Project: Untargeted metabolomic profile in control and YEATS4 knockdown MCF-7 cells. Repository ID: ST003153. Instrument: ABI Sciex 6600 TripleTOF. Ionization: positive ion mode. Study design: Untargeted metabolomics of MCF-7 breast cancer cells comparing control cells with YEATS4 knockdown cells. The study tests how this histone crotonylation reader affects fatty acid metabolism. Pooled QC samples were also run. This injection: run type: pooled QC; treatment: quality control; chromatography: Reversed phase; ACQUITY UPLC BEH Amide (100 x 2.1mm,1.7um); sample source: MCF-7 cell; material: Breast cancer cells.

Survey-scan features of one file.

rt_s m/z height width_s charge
131 1103.332 2.0e3 3 2
131 483.445 1.6e3 4 -
131 751.054 1.6e3 4 -
131 712.518 9.2e3 6 1
131 603.559 4.6e3 6 -
131 738.047 2.6e3 3 1
132 577.540 5.1e3 6 1
132 724.530 4.9e3 5 -
132 703.384 4.3e3 3 -
132 601.544 3.9e3 4 1
132 371.331 2.9e3 10 -
132 1090.313 2.0e3 2 -
132 186.228 1.6e3 7 -
132 211.126 9.5e3 8 -
132 573.510 3.5e3 5 1
132 371.753 2.1e3 4 -
132 724.025 1.8e3 3 -
132 191.088 1.6e3 15 -
132 686.223 1.6e3 4 -
132 502.407 1.6e3 4 1
134 549.509 7.1e3 4 1
134 256.309 3.9e3 8 -
134 749.615 3.0e3 5 -
134 698.502 2.9e3 5 -
134 686.504 2.0e3 5 1
134 456.421 1.8e3 4 -
134 358.745 1.6e3 4 2
134 547.494 1.0e4 4 1
134 664.517 8.5e3 4 1
134 710.504 6.5e3 8 1
134 84.083 4.4e3 15 -
134 157.081 4.2e3 15 -
134 674.505 2.4e3 3 -
134 273.101 2.1e3 4 -
134 803.634 1.8e3 8 -
134 672.488 1.6e3 3 -
134 385.290 1.5e3 4 -
134 346.346 1.5e3 7 -
134 212.130 1.5e3 8 -
135 650.504 1.5e4 3 1
135 778.629 3.9e3 5 1
135 208.052 3.0e3 9 -
135 521.477 2.8e3 4 1
135 684.488 2.8e3 4 1
135 221.100 1.8e3 19 -
135 684.227 1.7e3 5 -
135 160.048 1.6e3 5 -
136 235.127 3.8e3 6 -
136 454.410 2.6e3 8 1
136 236.087 2.6e3 10 1
136 660.484 2.5e3 4 1
136 684.482 2.4e3 3 1
136 204.094 1.6e3 6 -
136 800.612 1.5e3 5 -
136 150.060 1.4e4 13 -
137 168.071 6.0e3 15 -
137 74.062 4.1e3 17 -
137 127.053 1.5e3 6 -
138 428.390 1.2e4 5 1
138 210.192 1.9e3 7 -
138 318.313 1.5e4 4 1
138 353.200 8.1e3 7 1
138 339.302 6.2e3 3 1
138 298.108 4.7e3 13 -
138 158.065 3.2e3 16 -
138 798.590 2.5e3 10 1
138 369.176 2.3e3 6 1
138 802.628 1.9e3 11 -
138 533.307 1.7e3 3 -
138 511.322 1.5e3 4 -
139 776.612 1.0e4 5 1
139 137.049 7.8e3 6 -
139 175.092 6.1e3 18 -
139 369.173 1.7e3 5 1
139 258.119 1.5e3 8 -
140 833.687 1.5e4 6 1
140 805.656 7.4e3 7 1
140 807.672 6.8e3 12 -
140 217.114 3.5e3 22 -
140 831.670 2.2e3 9 1
140 305.097 2.0e3 5 -
140 855.672 1.9e3 6 1
140 301.152 1.5e3 20 -
140 266.098 1.2e4 13 1
140 81.047 4.7e3 17 -
140 414.374 3.0e3 7 1
140 173.076 2.2e3 22 -
140 281.110 2.1e3 10 -
140 146.064 2.0e3 14 -
140 265.013 1.7e3 15 -
140 101.073 1.6e3 11 -
140 113.049 1.6e3 19 -
141 123.059 9.8e3 15 -
141 218.100 8.5e3 15 -
141 748.582 8.2e3 4 1
141 237.205 2.6e3 27 -
142 750.595 8.7e3 5 1
142 343.309 5.1e3 6 1
142 82.054 2.8e3 15 -
142 310.213 2.7e3 19 -
142 240.242 1.7e3 7 -
142 359.250 4.3e3 3 1
142 529.378 2.7e3 4 -
142 650.468 2.2e3 5 1
142 464.404 1.6e3 11 1
142 247.102 1.5e3 16 -
143 648.450 1.6e3 5 -
144 722.565 5.8e3 4 -
144 691.597 3.2e3 16 -
144 462.388 3.0e3 5 1
144 122.063 2.7e3 19 -
144 212.172 1.9e3 11 -
144 138.059 1.7e3 4 -
144 284.109 4.2e3 15 1
144 309.138 3.5e3 11 -
144 132.048 2.9e3 13 -
144 242.067 2.3e3 5 -
144 151.063 1.7e3 16 -
145 145.080 8.2e3 15 -
145 193.115 7.1e3 6 1
145 699.569 6.6e3 9 1
145 452.240 4.2e3 3 -
145 536.428 3.7e3 10 1
145 510.471 3.5e3 3 1
145 386.340 2.7e3 8 1
145 474.223 2.2e3 3 -
145 200.054 1.7e3 5 -
145 154.046 1.7e3 4 -
146 238.116 8.7e3 4 -
146 192.108 6.9e3 4 -
146 167.087 6.8e3 27 -
146 120.084 3.2e3 3 -
146 313.166 1.5e3 4 -
147 436.372 1.5e4 7 1
147 453.360 2.5e3 5 -
147 493.310 1.8e3 3 -
147 511.319 1.6e3 3 -
147 394.323 2.3e3 9 -
147 632.492 1.7e3 5 -
148 150.117 1.3e4 4 -
148 508.396 1.2e4 7 1
148 392.306 4.1e3 6 1
148 132.106 3.0e3 3 -
148 371.278 2.9e3 7 -
148 649.551 2.2e3 7 1
148 140.006 2.2e3 15 -
148 98.978 6.9e3 15 -
148 166.077 6.2e3 5 -
148 263.093 5.9e3 3 1
148 717.619 3.2e3 9 -
148 661.552 2.0e3 5 -
149 170.097 9.6e3 7 1
149 135.656 8.1e3 6 -
149 94.042 6.6e3 5 -
149 110.074 5.3e3 7 -
149 610.207 3.2e3 31 -
149 506.381 3.2e3 5 1
149 422.355 2.9e3 6 -
149 810.571 2.6e3 5 1
149 722.074 1.7e3 3 -
149 118.068 1.5e3 24 -
149 530.379 1.5e3 8 -
150 109.054 1.0e4 6 -
150 739.545 7.5e3 6 -
150 317.201 6.4e3 8 1
150 386.055 5.3e3 8 1
150 169.139 2.9e3 16 -
150 798.543 1.7e3 7 -
150 494.379 6.9e3 8 1
150 370.309 5.6e3 6 -
150 409.341 5.3e3 7 1
150 158.048 5.2e3 4 -
150 92.027 2.6e3 6 -
150 837.713 2.0e3 8 -
150 688.580 2.0e3 4 -
150 345.147 1.8e3 8 -
150 777.534 1.6e3 4 -
151 741.560 1.3e4 6 -
151 711.567 8.9e3 4 1
151 428.389 7.9e3 3 -
151 785.549 3.3e3 3 -
151 521.115 2.6e3 7 -
151 812.526 1.8e3 4 1
151 516.359 1.8e3 5 1
151 126.070 1.7e3 6 -
151 688.570 1.6e3 6 -
152 713.526 8.1e3 4 1
152 150.059 6.6e3 9 -
152 271.126 4.8e3 5 -
152 696.539 3.1e3 3 -
152 851.696 3.0e3 4 1
152 453.357 2.8e3 5 -
152 502.347 2.4e3 3 -
152 430.324 2.2e3 3 -
152 683.537 2.0e3 3 -
152 771.539 1.6e3 3 -
152 709.562 1.5e3 4 1
152 656.487 3.9e3 4 1
152 654.474 3.7e3 6 1
152 527.114 3.6e3 4 -
152 366.291 3.3e3 8 -
152 669.519 2.6e3 3 -
152 856.674 1.9e3 3 -
152 566.345 1.8e3 3 -
152 657.502 1.7e3 4 1
152 853.712 1.6e3 6 1
152 764.550 1.5e3 6 -
153 835.705 7.4e3 4 1
153 319.012 4.9e3 5 -
153 343.309 3.7e3 4 -
153 563.091 3.5e3 4 1
153 687.571 3.5e3 8 -
153 414.374 3.5e3 3 -
153 289.053 3.0e3 6 -
153 585.076 2.8e3 4 -
153 533.134 2.6e3 5 -
153 174.153 2.4e3 3 -
153 831.675 2.4e3 3 -
153 771.193 2.4e3 3 1
153 404.975 1.9e3 6 -
153 240.238 1.8e3 4 -
153 376.970 1.8e3 4 -
153 774.641 1.6e3 8 -
153 210.087 1.6e3 6 -
153 738.529 1.5e3 4 -
153 620.497 1.5e3 5 -
154 805.655 1.2e4 4 1
154 807.669 1.0e4 4 -
154 634.506 8.5e3 5 1
154 678.535 7.1e3 7 -
154 812.703 5.7e3 4 -
154 632.489 5.1e3 6 1
154 829.715 4.3e3 6 1
154 297.149 3.9e3 6 -
154 96.010 3.9e3 3 -
154 328.224 3.4e3 8 -
154 388.240 2.7e3 8 -
154 184.080 2.4e3 4 -
154 325.029 2.0e3 5 -
154 827.697 1.9e3 4 1
154 620.487 1.9e3 6 -
154 479.253 1.8e3 6 -
154 599.417 1.7e3 5 -
154 775.665 1.7e3 9 1
154 568.361 1.6e3 6 -
154 84.046 1.6e3 8 -
154 647.537 1.0e4 4 1
154 661.553 7.1e3 3 1
154 628.457 6.7e3 6 1
154 133.053 6.3e3 3 -
154 809.686 6.2e3 5 1
154 267.068 5.3e3 6 -
154 717.583 4.3e3 4 -
154 284.111 4.3e3 6 1
154 487.124 2.9e3 4 -
154 520.361 2.7e3 3 -
154 604.461 2.7e3 4 1
154 630.472 2.7e3 5 1
154 70.030 2.4e3 3 -
154 803.694 2.3e3 4 1
154 519.137 2.0e3 3 -
154 321.009 1.6e3 5 -
154 855.730 1.6e3 3 -
154 347.012 1.6e3 6 -
154 841.751 1.5e3 4 -
155 466.347 1.4e4 4 1
155 344.293 6.5e3 5 1
155 721.612 3.8e3 3 -
155 799.699 3.4e3 4 1
155 604.452 2.2e3 7 -
155 797.689 2.0e3 4 -
155 398.341 1.4e4 3 1
155 550.405 1.1e4 7 -
155 257.122 9.8e3 4 1
155 785.687 9.3e3 4 -
155 626.443 6.0e3 6 1
155 578.441 5.8e3 8 1
155 250.997 4.1e3 6 -
155 552.421 3.6e3 3 -
155 783.671 3.6e3 3 -
155 210.192 3.0e3 3 -
155 580.456 2.6e3 6 -
155 314.190 2.2e3 3 -
155 757.654 1.8e3 4 -
155 220.116 1.6e3 9 -
156 353.201 6.7e3 3 1
156 727.604 6.6e3 3 1
156 678.589 5.5e3 4 -
156 386.342 2.4e3 4 -
156 462.389 2.2e3 4 -
156 520.180 2.1e3 4 -
156 743.577 1.8e3 3 -
157 272.109 7.5e3 4 -
157 136.636 7.2e3 6 -
157 94.042 6.8e3 6 -
157 67.030 1.9e3 4 -
157 538.411 1.6e3 6 -
158 175.007 1.2e4 6 1
158 436.374 7.9e3 3 1
158 181.015 7.8e3 4 -
158 120.022 4.8e3 4 -
158 699.568 3.8e3 3 1
158 598.410 2.8e3 11 -
158 113.726 2.6e3 6 -
158 317.057 2.2e3 3 -
158 347.020 1.7e3 3 -
159 435.356 4.7e3 6 -
159 751.608 2.1e3 4 -
159 482.342 1.8e3 4 -
159 196.187 1.7e3 4 -
159 574.406 1.5e3 5 -
159 552.426 3.6e3 7 -
160 227.133 9.7e3 4 -
160 741.562 9.7e3 4 1
160 86.073 6.6e3 5 -
160 160.138 6.1e3 4 -
160 370.309 4.4e3 3 -
160 101.062 2.6e3 2 -
160 721.619 2.2e3 4 -
160 739.546 4.8e3 4 1
160 711.574 3.4e3 4 -
160 371.333 2.7e3 8 -
160 290.096 2.7e3 4 -
160 274.100 2.5e3 4 -
160 102.935 2.0e3 37 -
160 381.183 2.0e3 4 -
160 506.382 2.0e3 6 -
160 770.540 2.0e3 8 -
160 560.332 2.0e3 7 -
160 564.424 1.6e3 16 -
160 1194.141 1.6e3 4 -
160 576.426 1.6e3 6 -
160 752.550 1.6e3 6 -
161 689.586 1.5e4 4 1
161 83.012 4.7e3 11 -
161 712.568 4.3e3 4 -
161 538.408 4.2e3 6 -
161 687.572 3.2e3 4 -
161 283.125 2.3e3 5 -
161 532.300 2.1e3 4 -
161 504.328 2.0e3 3 -
161 553.424 2.0e3 6 -
161 714.540 2.0e3 6 -
161 477.193 1.6e3 7 -
161 342.041 1.6e3 3 -
161 383.164 1.6e3 9 -
161 534.315 1.6e3 10 -
162 697.555 1.5e4 3 1
162 518.343 6.0e3 7 1
162 258.116 5.5e3 5 -
162 516.325 4.0e3 4 1
162 263.105 4.0e3 7 -
162 572.389 3.6e3 6 -
162 545.366 3.5e3 7 -
162 265.114 3.4e3 8 -
162 566.473 2.5e3 4 -
162 717.091 2.3e3 9 -
162 693.579 2.0e3 6 1
162 809.627 1.6e3 11 -
162 561.225 1.6e3 6 -
162 906.560 1.6e3 2 -
162 503.314 1.6e3 5 -
162 695.540 1.6e3 4 -
162 673.555 8.7e3 4 -
162 546.372 8.6e3 6 1
162 542.211 7.0e3 6 -
162 632.495 4.7e3 4 -
162 242.067 4.3e3 3 -
162 731.571 3.6e3 16 -
162 715.086 3.3e3 6 -
162 713.103 2.9e3 4 -
162 311.126 2.5e3 6 -
162 558.380 2.0e3 5 -
162 310.218 2.0e3 5 -
162 547.387 2.0e3 6 -
162 562.346 2.0e3 6 -
162 692.559 1.6e3 4 -
162 561.218 1.6e3 6 -
162 759.253 1.6e3 6 1
163 267.119 1.1e4 5 -
163 312.122 8.8e3 7 -
163 317.201 8.4e3 4 1
163 634.507 6.6e3 3 1
163 647.186 5.8e3 7 1
163 661.555 5.3e3 4 -
163 203.088 3.6e3 2 -
163 611.208 3.0e3 8 -
163 374.093 2.7e3 6 -
163 684.231 2.7e3 9 1
163 831.723 2.6e3 6 -
163 193.112 2.4e3 4 -
163 633.490 2.4e3 4 -
163 438.314 2.4e3 11 -
163 542.344 2.0e3 10 -
163 450.072 2.0e3 7 -
163 803.706 1.6e3 5 -
163 178.080 1.6e3 4 -
163 84.046 1.6e3 45 -
164 544.361 1.2e4 7 -
164 266.098 9.3e3 16 -
